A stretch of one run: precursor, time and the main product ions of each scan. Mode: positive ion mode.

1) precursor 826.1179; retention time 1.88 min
188.071 (41), 189.074 (4), 205.097 (14), 540.002 (3), 622.028 (100), 623.030 (15), 624.039 (4)

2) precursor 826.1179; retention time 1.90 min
146.061 (4), 188.070 (33), 189.073 (4), 205.098 (18), 622.028 (100), 623.031 (18)

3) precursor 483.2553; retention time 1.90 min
127.086 (7), 146.052 (6), 155.082 (21), 155.113 (7), 169.133 (12), 188.070 (9), 197.127 (9), 198.130 (7), 204.092 (7), 213.088 (26), 224.132 (6), 230.113 (100), 231.123 (7), 270.108 (11), 287.136 (41), 288.140 (6), 322.198 (6), 367.159 (16), 368.166 (6), 384.188 (47), 385.189 (9), 483.256 (32)

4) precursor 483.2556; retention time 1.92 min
127.087 (38), 133.058 (15), 142.106 (14), 155.080 (53), 169.134 (22), 188.072 (19), 197.125 (11), 198.125 (10), 213.089 (21), 230.113 (100), 231.115 (17), 256.154 (11), 270.105 (11), 287.134 (52), 288.138 (17), 367.161 (24), 368.162 (15), 384.185 (55), 385.190 (16), 466.240 (11), 467.241 (10), 483.258 (29)

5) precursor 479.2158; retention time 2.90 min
102.054 (17), 102.070 (8), 115.063 (10), 120.066 (10), 122.058 (9), 139.040 (15), 139.085 (10), 167.081 (61), 171.066 (9), 185.092 (83), 201.131 (14), 203.122 (10), 215.089 (9), 219.134 (24), 231.118 (10), 233.095 (100), 234.098 (12), 234.923 (8), 243.073 (8), 261.092 (45), 262.092 (15), 314.154 (11)

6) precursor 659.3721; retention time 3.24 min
97.029 (13), 126.070 (12), 128.069 (13), 129.101 (18), 147.112 (17), 173.128 (12), 201.127 (16), 226.120 (17), 242.184 (16), 283.098 (12), 285.160 (19), 287.100 (36), 372.189 (23), 374.237 (20), 400.185 (34), 401.190 (13), 431.260 (28), 472.225 (13), 485.274 (14), 486.272 (13), 546.301 (24), 659.372 (100)

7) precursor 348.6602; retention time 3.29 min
81.996 (19), 88.022 (40), 110.070 (100), 130.051 (27), 152.084 (19), 162.069 (18), 166.060 (20), 167.094 (23), 169.098 (18), 180.089 (18), 185.076 (22), 190.056 (23), 197.099 (38), 205.071 (20), 207.083 (30), 208.069 (34), 223.156 (35), 225.097 (86), 260.157 (20), 304.143 (27), 322.150 (36), 338.184 (26)

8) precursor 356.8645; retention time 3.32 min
84.081 (85), 96.089 (19), 110.072 (64), 113.071 (16), 121.065 (24), 129.101 (100), 141.061 (17), 141.104 (17), 142.085 (20), 152.055 (28), 152.147 (18), 156.077 (73), 159.077 (16), 179.119 (18), 201.048 (25), 211.154 (21), 218.120 (20), 223.121 (16), 230.117 (17), 241.136 (25), 243.096 (20), 276.161 (17)

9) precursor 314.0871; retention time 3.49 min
97.028 (6), 110.035 (7), 119.034 (6), 135.029 (37), 136.061 (72), 137.063 (10), 152.057 (100), 153.042 (8), 153.060 (8), 159.062 (5), 173.130 (3), 216.124 (5)

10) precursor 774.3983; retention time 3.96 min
117.103 (12), 129.100 (14), 147.045 (20), 163.039 (100), 165.052 (11), 185.166 (11), 211.109 (16), 228.132 (21), 244.088 (11), 277.148 (19), 297.116 (16), 315.129 (18), 355.121 (12), 357.179 (26), 418.109 (19), 426.159 (11), 448.787 (13), 497.233 (12), 542.252 (32), 655.344 (17), 758.389 (11), 774.390 (35)

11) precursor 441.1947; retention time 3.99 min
112.112 (5), 117.032 (3), 129.138 (6), 135.044 (7), 145.028 (9), 163.039 (100), 164.042 (8), 220.097 (37), 221.100 (5), 291.170 (17), 292.173 (4), 365.254 (9)

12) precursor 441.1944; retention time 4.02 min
112.112 (3), 129.102 (6), 129.137 (4), 135.044 (13), 136.076 (6), 145.028 (11), 162.054 (8), 163.039 (100), 164.043 (10), 189.055 (4), 220.098 (34), 221.100 (5), 222.106 (3), 251.071 (4), 279.063 (6), 291.170 (14), 292.172 (3), 294.062 (9), 311.091 (30), 312.093 (8), 365.253 (9), 367.266 (3)

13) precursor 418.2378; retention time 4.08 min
84.081 (13), 120.080 (33), 129.102 (100), 130.049 (27), 130.104 (8), 147.076 (24), 159.112 (12), 162.090 (8), 182.128 (10), 183.114 (21), 195.115 (10), 200.139 (18), 205.098 (21), 207.113 (40), 222.124 (15), 228.134 (10), 240.135 (10), 257.160 (9), 276.170 (17), 285.155 (7), 363.203 (8), 404.229 (12)

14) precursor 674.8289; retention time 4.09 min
136.075 (100), 169.133 (9), 175.119 (14), 191.081 (9), 197.128 (7), 202.083 (17), 233.093 (35), 234.094 (11), 250.119 (16), 261.088 (17), 278.113 (44), 279.116 (8), 317.109 (14), 347.133 (8), 354.213 (19), 365.145 (10), 371.240 (23), 463.147 (13), 480.173 (20), 529.307 (10), 551.248 (9), 674.826 (10)

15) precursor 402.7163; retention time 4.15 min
86.097 (6), 114.092 (13), 129.103 (4), 132.102 (24), 159.113 (100), 160.116 (3), 173.129 (33), 183.112 (5), 187.108 (18), 201.123 (7), 219.134 (34), 220.137 (3), 274.140 (3)

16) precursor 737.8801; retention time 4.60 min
120.080 (8), 129.102 (7), 133.061 (5), 171.113 (6), 181.095 (4), 186.123 (4), 199.107 (7), 213.087 (13), 217.134 (10), 230.114 (100), 231.116 (14), 245.129 (11), 346.176 (5), 415.185 (4), 457.276 (3), 562.247 (4), 566.782 (5), 567.287 (4), 609.329 (6), 664.346 (3), 684.401 (4), 737.881 (35)

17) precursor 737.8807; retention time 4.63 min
120.080 (11), 129.102 (11), 133.059 (4), 181.096 (4), 186.125 (5), 197.128 (5), 199.107 (7), 213.086 (17), 217.133 (9), 230.114 (100), 231.115 (14), 245.131 (8), 268.130 (4), 328.231 (4), 329.177 (4), 344.195 (4), 346.178 (8), 553.365 (4), 566.787 (4), 623.320 (4), 664.347 (4), 737.879 (34)

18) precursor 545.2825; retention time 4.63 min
84.081 (24), 120.080 (44), 129.102 (100), 136.076 (35), 157.132 (21), 159.092 (48), 169.132 (29), 173.128 (20), 183.113 (29), 187.106 (39), 197.127 (22), 201.122 (47), 207.066 (29), 207.114 (30), 213.088 (20), 215.100 (28), 217.083 (19), 226.155 (40), 298.155 (36), 301.118 (19), 315.182 (26), 328.112 (30)

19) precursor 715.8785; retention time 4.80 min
86.097 (15), 129.066 (15), 129.102 (17), 157.133 (100), 158.136 (12), 172.071 (47), 183.149 (17), 185.128 (43), 186.129 (16), 204.097 (12), 215.113 (16), 226.082 (17), 243.109 (32), 299.171 (15), 313.151 (17), 314.145 (16), 325.186 (12), 356.193 (23), 379.194 (12), 624.322 (14), 677.372 (21), 715.875 (12)

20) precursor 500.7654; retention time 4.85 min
120.080 (55), 121.085 (13), 127.085 (22), 129.100 (72), 133.058 (14), 136.075 (20), 155.080 (54), 156.086 (12), 173.127 (15), 183.148 (35), 185.161 (13), 187.105 (18), 211.143 (34), 217.134 (14), 226.153 (100), 237.133 (12), 246.146 (14), 254.151 (18), 302.149 (12), 326.176 (12), 343.195 (44), 357.191 (15)

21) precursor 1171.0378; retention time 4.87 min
129.100 (10), 147.074 (4), 185.163 (4), 246.140 (4), 456.272 (4), 570.312 (4), 736.383 (4), 759.386 (3), 759.885 (3), 792.429 (7), 792.932 (6), 865.462 (100), 865.963 (93), 866.465 (54), 866.965 (20), 867.468 (6)

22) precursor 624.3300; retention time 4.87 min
136.073 (5), 455.979 (3), 477.981 (6), 539.996 (14), 558.006 (6), 622.017 (100)

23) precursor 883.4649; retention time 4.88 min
147.109 (2), 187.067 (7), 228.128 (1), 244.087 (2), 260.190 (4), 271.053 (2), 283.096 (4), 301.107 (11), 369.166 (2), 373.271 (3), 397.162 (5), 466.181 (2), 483.207 (2), 487.310 (3), 493.192 (2), 511.201 (15), 512.203 (4), 596.286 (2), 624.281 (15), 625.284 (5), 866.441 (2), 883.466 (100)

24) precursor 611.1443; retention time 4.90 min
86.092 (4), 129.099 (12), 136.072 (5), 303.042 (100), 304.044 (19), 305.053 (4), 570.305 (4)

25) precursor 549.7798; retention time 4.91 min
84.080 (45), 102.052 (14), 115.085 (13), 120.077 (25), 129.100 (100), 136.073 (78), 169.131 (56), 185.091 (13), 197.123 (25), 199.103 (41), 216.130 (29), 227.097 (29), 231.092 (14), 237.119 (37), 265.115 (18), 268.169 (18), 328.146 (13), 331.154 (16), 376.190 (21), 393.216 (25), 521.311 (31), 527.269 (15)

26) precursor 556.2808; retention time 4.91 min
84.079 (27), 110.070 (18), 120.077 (21), 129.099 (67), 136.074 (100), 169.130 (27), 171.110 (20), 173.088 (13), 177.054 (24), 197.123 (14), 199.107 (28), 227.098 (31), 237.119 (30), 238.126 (15), 265.115 (19), 268.174 (13), 284.157 (13), 312.662 (12), 313.146 (16), 330.122 (15), 331.152 (16), 521.307 (29)

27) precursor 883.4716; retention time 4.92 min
129.101 (5), 136.071 (5), 147.072 (7), 177.053 (6), 187.066 (9), 215.133 (5), 228.130 (5), 244.088 (5), 260.193 (5), 271.055 (19), 301.105 (8), 397.162 (8), 448.235 (6), 511.201 (10), 577.309 (5), 624.283 (15), 625.276 (5), 719.343 (5), 727.826 (7), 728.340 (12), 880.452 (5), 883.470 (100)

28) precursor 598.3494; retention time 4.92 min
86.096 (26), 120.078 (39), 129.099 (100), 136.071 (42), 141.099 (25), 147.073 (23), 157.095 (29), 159.076 (23), 169.131 (78), 175.112 (34), 177.050 (52), 183.145 (40), 197.126 (41), 198.122 (24), 227.107 (33), 271.134 (24), 310.207 (26), 311.165 (26), 463.277 (29), 486.250 (36), 486.748 (27), 503.280 (39)

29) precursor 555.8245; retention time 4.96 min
86.096 (18), 120.079 (5), 129.101 (21), 143.117 (4), 183.111 (8), 185.163 (4), 187.107 (100), 188.109 (7), 201.122 (17), 229.117 (8), 230.076 (6), 257.159 (5), 260.192 (6), 271.212 (5), 287.096 (22), 288.098 (5), 299.204 (6), 372.183 (10), 400.178 (11), 412.290 (7), 470.266 (6), 485.264 (8)

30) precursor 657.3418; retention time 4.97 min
84.079 (11), 120.078 (11), 129.100 (30), 136.074 (7), 177.053 (100), 178.056 (12), 183.149 (7), 197.129 (8), 209.090 (9), 226.116 (17), 243.142 (7), 261.153 (12), 312.120 (65), 313.122 (10), 450.264 (8), 486.250 (15), 486.752 (7), 607.313 (11), 635.820 (12), 651.328 (8), 652.005 (8), 657.339 (25)

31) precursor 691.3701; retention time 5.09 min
129.101 (14), 167.081 (15), 173.127 (49), 183.112 (27), 185.091 (25), 201.123 (64), 231.167 (18), 233.095 (78), 243.079 (13), 261.090 (100), 262.092 (10), 282.180 (14), 314.152 (20), 332.216 (14), 342.147 (13), 360.157 (35), 425.184 (41), 443.194 (77), 444.196 (19), 461.204 (30), 542.262 (30), 560.269 (12)

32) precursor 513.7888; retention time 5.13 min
86.094 (31), 110.069 (27), 119.089 (21), 120.078 (77), 129.101 (100), 130.116 (32), 136.073 (31), 153.099 (27), 166.084 (39), 167.085 (38), 175.113 (24), 183.149 (35), 185.125 (25), 185.162 (21), 187.103 (23), 191.114 (38), 197.097 (26), 211.142 (42), 226.152 (21), 268.128 (28), 277.116 (57), 301.110 (25)

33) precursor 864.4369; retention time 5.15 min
120.078 (6), 129.102 (5), 130.048 (4), 136.074 (3), 138.054 (4), 157.130 (4), 183.144 (4), 185.127 (4), 201.120 (4), 211.139 (7), 343.189 (7), 486.246 (5), 486.747 (4), 607.309 (5), 692.840 (4), 783.914 (4), 855.423 (25), 855.919 (20), 856.426 (8), 856.932 (4), 862.891 (5), 864.435 (100)

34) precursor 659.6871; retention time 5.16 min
86.096 (29), 110.069 (38), 120.079 (70), 129.100 (100), 136.073 (24), 141.100 (29), 169.094 (72), 169.131 (68), 183.148 (62), 185.162 (24), 201.120 (24), 211.141 (83), 217.130 (20), 226.117 (23), 251.146 (19), 262.116 (35), 316.163 (28), 337.067 (21), 402.208 (20), 430.202 (69), 431.199 (20), 502.281 (23)

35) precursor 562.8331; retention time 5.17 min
86.096 (20), 129.102 (39), 183.146 (19), 185.163 (100), 186.166 (10), 187.106 (31), 208.106 (10), 209.092 (19), 213.158 (26), 215.101 (10), 226.117 (29), 231.168 (14), 243.143 (39), 325.184 (15), 326.169 (27), 327.196 (11), 340.159 (10), 357.185 (21), 425.235 (11), 440.212 (11), 551.324 (10), 552.308 (11)

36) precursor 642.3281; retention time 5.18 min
84.079 (17), 86.096 (33), 120.080 (28), 129.102 (100), 130.049 (23), 130.102 (14), 147.075 (24), 157.132 (48), 183.146 (21), 185.127 (72), 185.163 (13), 187.106 (24), 207.111 (16), 211.140 (13), 215.101 (20), 226.115 (14), 276.168 (28), 284.121 (19), 298.209 (23), 299.213 (14), 326.169 (25), 327.173 (14)

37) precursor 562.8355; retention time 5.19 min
86.096 (29), 129.101 (32), 132.101 (16), 183.149 (20), 185.164 (100), 186.166 (12), 187.107 (45), 198.123 (11), 208.107 (18), 209.092 (20), 213.159 (37), 215.102 (14), 226.117 (34), 231.169 (18), 243.144 (46), 325.186 (16), 326.170 (47), 340.161 (15), 357.186 (24), 440.212 (17), 455.296 (14), 552.314 (14)

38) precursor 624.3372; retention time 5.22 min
120.080 (25), 129.101 (16), 166.086 (43), 167.088 (7), 183.148 (8), 185.165 (26), 187.107 (17), 207.112 (13), 213.158 (7), 253.118 (52), 254.121 (7), 326.170 (24), 341.144 (7), 358.171 (7), 440.212 (7), 448.246 (10), 448.746 (6), 456.278 (7), 540.004 (13), 570.323 (17), 571.323 (7), 622.026 (100)

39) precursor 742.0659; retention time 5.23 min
129.101 (15), 169.132 (8), 183.149 (11), 185.091 (11), 186.123 (9), 197.127 (12), 211.142 (15), 244.130 (9), 254.158 (9), 300.119 (13), 325.106 (9), 371.154 (10), 425.235 (13), 454.194 (12), 455.253 (8), 472.285 (100), 473.288 (31), 660.308 (11), 704.363 (8), 739.442 (9), 740.456 (10), 742.059 (17)

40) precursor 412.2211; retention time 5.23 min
91.053 (4), 103.053 (4), 104.054 (3), 110.066 (3), 116.037 (4), 120.080 (100), 121.085 (8), 129.102 (8), 136.076 (6), 159.092 (5), 166.087 (10), 175.090 (4), 175.114 (3), 219.147 (29), 220.152 (8), 265.154 (4), 306.156 (3), 396.325 (3)

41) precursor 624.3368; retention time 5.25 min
120.080 (6), 129.101 (4), 166.085 (9), 185.165 (5), 187.107 (4), 207.112 (4), 253.117 (10), 326.171 (4), 393.969 (4), 477.987 (6), 540.003 (15), 558.014 (4), 622.026 (100)

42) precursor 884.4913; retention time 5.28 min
129.101 (1), 136.073 (1), 453.166 (2), 880.464 (1), 881.456 (2), 882.476 (21), 884.490 (100)

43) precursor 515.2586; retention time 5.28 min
86.095 (8), 110.071 (28), 117.033 (7), 120.079 (27), 129.101 (22), 130.103 (8), 135.040 (10), 136.073 (11), 145.027 (11), 163.037 (100), 163.108 (6), 173.128 (10), 174.056 (6), 193.106 (14), 200.135 (7), 217.139 (6), 226.118 (6), 254.124 (6), 269.102 (9), 356.136 (6), 357.138 (7), 469.220 (9)

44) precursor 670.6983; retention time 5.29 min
104.055 (25), 110.068 (29), 120.079 (49), 129.100 (96), 130.106 (28), 138.090 (38), 157.132 (38), 169.131 (44), 173.127 (29), 183.112 (25), 185.131 (27), 187.107 (26), 197.125 (26), 199.179 (28), 201.122 (100), 255.101 (24), 263.102 (25), 263.136 (27), 310.207 (29), 367.228 (28), 414.229 (28), 472.265 (25)

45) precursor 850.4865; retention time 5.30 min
129.099 (1), 850.487 (100)

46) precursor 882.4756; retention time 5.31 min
85.030 (2), 114.090 (1), 129.052 (2), 129.104 (2), 145.046 (1), 147.062 (4), 235.108 (1), 249.088 (1), 253.192 (2), 342.215 (2), 414.335 (2), 429.294 (2), 552.824 (4), 553.328 (3), 866.480 (2), 867.483 (2), 868.495 (2), 878.456 (3), 879.448 (2), 879.580 (1), 880.456 (3), 882.477 (100)

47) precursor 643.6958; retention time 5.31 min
86.094 (19), 101.069 (20), 110.068 (20), 120.080 (26), 129.101 (100), 130.050 (16), 130.091 (21), 136.074 (37), 137.075 (14), 147.075 (20), 157.132 (22), 169.095 (27), 185.130 (28), 187.105 (21), 197.131 (20), 200.142 (16), 201.122 (28), 205.096 (17), 211.152 (14), 227.103 (14), 298.211 (24), 326.171 (16)

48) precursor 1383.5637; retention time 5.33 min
129.102 (7), 175.106 (8), 204.083 (12), 221.104 (34), 249.096 (83), 320.137 (22), 417.212 (13), 435.161 (92), 436.167 (33), 437.172 (7), 1238.529 (8), 1267.148 (8), 1316.861 (8), 1325.280 (8), 1326.220 (9), 1358.539 (8), 1358.628 (8), 1359.207 (8), 1359.261 (14), 1377.656 (8), 1378.232 (9), 1383.570 (100)

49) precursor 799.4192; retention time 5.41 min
129.102 (11), 136.075 (12), 162.065 (12), 183.148 (16), 193.033 (13), 211.143 (15), 244.093 (35), 323.091 (13), 323.134 (12), 326.171 (100), 327.175 (12), 341.144 (15), 397.247 (13), 408.222 (12), 425.241 (27), 426.231 (15), 556.333 (45), 557.339 (12), 569.253 (22), 651.297 (11), 668.325 (26), 799.414 (20)

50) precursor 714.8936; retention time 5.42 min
129.102 (13), 169.134 (14), 183.149 (6), 185.093 (6), 186.125 (7), 197.128 (12), 203.067 (6), 211.144 (6), 229.118 (5), 300.119 (14), 371.155 (10), 387.222 (7), 425.239 (10), 454.191 (9), 472.203 (8), 500.307 (5), 552.829 (100), 553.330 (66), 553.831 (34), 554.331 (7), 585.286 (6), 686.624 (5)

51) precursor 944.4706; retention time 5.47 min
86.096 (13), 120.080 (22), 129.102 (45), 157.140 (10), 173.130 (39), 201.124 (31), 203.180 (10), 213.159 (10), 218.152 (50), 226.117 (16), 242.188 (13), 245.133 (11), 263.137 (11), 316.148 (13), 374.171 (16), 521.243 (10), 641.294 (10), 713.423 (11), 788.345 (10), 851.463 (11), 852.475 (11), 944.471 (100)

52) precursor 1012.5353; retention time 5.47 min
159.093 (22), 214.121 (14), 244.097 (14), 326.171 (32), 343.163 (15), 361.173 (14), 397.244 (17), 425.244 (21), 457.207 (27), 537.229 (14), 556.336 (72), 557.338 (26), 650.308 (18), 667.347 (14), 763.379 (14), 782.371 (34), 783.376 (14), 864.415 (18), 881.436 (45), 882.447 (20), 1010.474 (26), 1012.534 (100)

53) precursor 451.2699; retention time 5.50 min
85.029 (4), 114.091 (4), 126.127 (3), 129.055 (6), 147.117 (4), 157.104 (6), 159.118 (3), 253.196 (13), 254.198 (4), 271.208 (10), 396.329 (9), 414.339 (100), 415.341 (31), 416.345 (6)

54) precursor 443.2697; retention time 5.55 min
398.342 (100), 399.345 (29), 400.348 (4)

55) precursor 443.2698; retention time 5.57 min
129.054 (4), 398.342 (100), 399.345 (30), 400.348 (4)

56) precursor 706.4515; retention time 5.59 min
706.452 (100)

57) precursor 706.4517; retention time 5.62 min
704.435 (5), 706.451 (100)

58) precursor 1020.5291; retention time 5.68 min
173.130 (32), 201.123 (47), 204.090 (23), 259.092 (27), 330.168 (31), 390.131 (32), 443.191 (22), 459.208 (100), 514.251 (30), 572.245 (53), 590.249 (49), 641.311 (32), 661.314 (31), 689.315 (67), 772.353 (73), 790.364 (41), 852.501 (32), 871.425 (82), 872.426 (46), 889.429 (42), 890.442 (27), 1020.527 (49)

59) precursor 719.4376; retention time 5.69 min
86.096 (34), 129.103 (15), 141.102 (16), 169.097 (45), 187.144 (59), 215.139 (15), 229.119 (20), 245.186 (41), 252.134 (100), 253.138 (15), 270.145 (67), 287.100 (20), 372.187 (16), 383.226 (17), 400.182 (23), 412.292 (16), 485.269 (17), 513.266 (18), 514.322 (35), 588.844 (16), 696.437 (15), 698.380 (25)

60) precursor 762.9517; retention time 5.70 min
86.097 (19), 141.102 (18), 169.098 (36), 173.128 (60), 187.144 (44), 201.123 (18), 215.139 (28), 245.187 (39), 252.135 (100), 253.137 (21), 270.146 (67), 365.218 (20), 383.228 (17), 412.292 (16), 469.205 (14), 514.323 (67), 515.326 (17), 631.858 (27), 632.359 (22), 640.863 (18), 641.363 (18), 688.399 (14)

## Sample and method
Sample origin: Solanum tuberosum
Mass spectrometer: maXis Impact
Treatment: Baked
Flesh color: White
Method: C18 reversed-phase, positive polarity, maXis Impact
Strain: Atlantic
Material: potato tuber
Project: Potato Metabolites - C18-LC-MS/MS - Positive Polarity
